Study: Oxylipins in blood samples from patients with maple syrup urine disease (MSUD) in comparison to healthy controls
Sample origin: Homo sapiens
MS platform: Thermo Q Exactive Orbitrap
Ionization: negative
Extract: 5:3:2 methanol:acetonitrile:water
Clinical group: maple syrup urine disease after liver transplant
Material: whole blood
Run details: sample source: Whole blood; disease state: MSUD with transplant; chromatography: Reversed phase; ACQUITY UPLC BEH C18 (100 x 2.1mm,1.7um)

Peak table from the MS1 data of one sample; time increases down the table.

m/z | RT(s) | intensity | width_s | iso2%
532.234 | 135 | 1.7e5 | 4 | -
566.274 | 135 | 5.7e4 | 11 | -
236.009 | 135 | 4.7e4 | 7 | -
492.178 | 135 | 6.8e4 | 3 | -
165.091 | 135 | 4.7e4 | 3 | -
301.120 | 135 | 4.4e4 | 4 | -
141.029 | 135 | 3.9e4 | 41 | -
381.107 | 136 | 2.3e5 | 3 | -
435.200 | 136 | 1.5e5 | 4 | -
335.102 | 136 | 7.2e4 | 2 | -
371.078 | 136 | 6.3e4 | 3 | -
403.089 | 136 | 5.4e4 | 2 | -
155.107 | 136 | 5.2e4 | 41 | -
376.044 | 136 | 4.6e4 | 76 | -
357.101 | 136 | 3.8e4 | 2 | -
295.119 | 136 | 3.8e4 | 16 | -
530.218 | 136 | 4.1e5 | 5 | -
548.229 | 136 | 1.7e5 | 5 | -
246.038 | 136 | 9.9e4 | 7 | -
257.140 | 136 | 9.6e4 | 20 | -
359.990 | 136 | 7.4e4 | 81 | -
409.224 | 136 | 6.8e4 | 19 | -
552.200 | 136 | 6.1e4 | 4 | -
554.218 | 136 | 5.8e4 | 14 | -
288.620 | 136 | 5.6e4 | 9 | -
308.009 | 136 | 4.9e4 | 9 | -
213.022 | 136 | 1.4e5 | 6 | -
590.274 | 136 | 5.1e4 | 16 | -
572.229 | 136 | 4.4e4 | 6 | -
259.119 | 136 | 4.1e4 | 20 | -
140.034 | 136 | 3.9e4 | 8 | -
217.107 | 136 | 3.8e4 | 6 | -
243.124 | 137 | 1.1e5 | 32 | -
448.213 | 137 | 1.0e5 | 4 | -
473.651 | 137 | 5.5e4 | 10 | -
542.215 | 137 | 5.8e4 | 5 | -
213.015 | 137 | 9.0e4 | 7 | -
255.085 | 137 | 3.7e4 | 3 | -
474.192 | 138 | 1.5e5 | 4 | -
213.074 | 138 | 1.4e5 | 5 | -
525.271 | 138 | 1.1e5 | 4 | -
275.045 | 138 | 6.1e4 | 5 | -
203.045 | 138 | 4.2e4 | 4 | -
171.077 | 138 | 3.8e4 | 5 | -
160.975 | 138 | 2.0e5 | 5 | -
448.176 | 138 | 6.4e4 | 8 | -
299.150 | 138 | 6.3e4 | 30 | -
232.059 | 138 | 4.9e4 | 19 | -
224.057 | 138 | 4.6e4 | 19 | -
277.108 | 138 | 4.5e4 | 3 | -
174.963 | 138 | 4.3e4 | 18 | -
171.138 | 138 | 3.7e4 | 8 | -
160.981 | 138 | 3.6e4 | 5 | -
143.107 | 139 | 1.6e5 | 5 | -
488.208 | 139 | 1.2e5 | 4 | -
339.229 | 139 | 1.1e5 | 3 | -
411.185 | 139 | 8.8e4 | 4 | -
510.189 | 139 | 6.7e4 | 9 | -
345.146 | 139 | 5.5e4 | 4 | -
458.197 | 139 | 4.8e4 | 4 | -
216.919 | 139 | 4.2e4 | 24 | -
446.197 | 139 | 2.5e5 | 5 | -
405.192 | 139 | 1.3e5 | 2 | -
473.953 | 139 | 8.0e4 | 100 | -
427.180 | 139 | 5.2e4 | 4 | -
256.059 | 140 | 5.5e4 | 3 | -
188.071 | 140 | 1.4e5 | 4 | -
614.332 | 140 | 1.2e5 | 4 | -
480.178 | 140 | 7.3e4 | 7 | -
514.285 | 140 | 4.9e4 | 2 | -
160.975 | 141 | 2.4e5 | 5 | -
425.906 | 141 | 9.7e4 | 92 | -
315.099 | 141 | 7.6e4 | 20 | -
602.194 | 141 | 5.7e4 | 6 | -
508.232 | 141 | 5.4e4 | 3 | -
205.086 | 141 | 4.8e4 | 4 | -
327.652 | 141 | 4.8e4 | 3 | -
311.000 | 141 | 4.8e4 | 86 | -
483.261 | 141 | 4.6e4 | 3 | -
167.107 | 141 | 4.1e4 | 12 | -
139.112 | 141 | 3.9e4 | 5 | -
329.115 | 141 | 1.7e5 | 6 | -
203.004 | 141 | 7.1e4 | 101 | -
207.102 | 141 | 5.9e4 | 10 | -
375.156 | 141 | 5.7e4 | 2 | -
369.022 | 141 | 5.5e4 | 70 | -
463.256 | 141 | 5.4e4 | 8 | -
391.151 | 141 | 4.9e4 | 3 | -
345.156 | 141 | 4.1e4 | 21 | -
568.234 | 141 | 3.7e4 | 5 | -
407.208 | 141 | 3.9e5 | 3 | -
343.130 | 141 | 1.3e5 | 3 | -
526.278 | 141 | 6.1e4 | 6 | -
520.173 | 141 | 4.5e4 | 5 | -
472.213 | 141 | 4.5e4 | 6 | -
494.849 | 141 | 3.8e4 | 14 | -
377.921 | 142 | 1.9e5 | 74 | -
481.245 | 142 | 1.6e5 | 3 | -
329.161 | 142 | 7.0e4 | 27 | -
279.124 | 142 | 6.0e4 | 10 | -
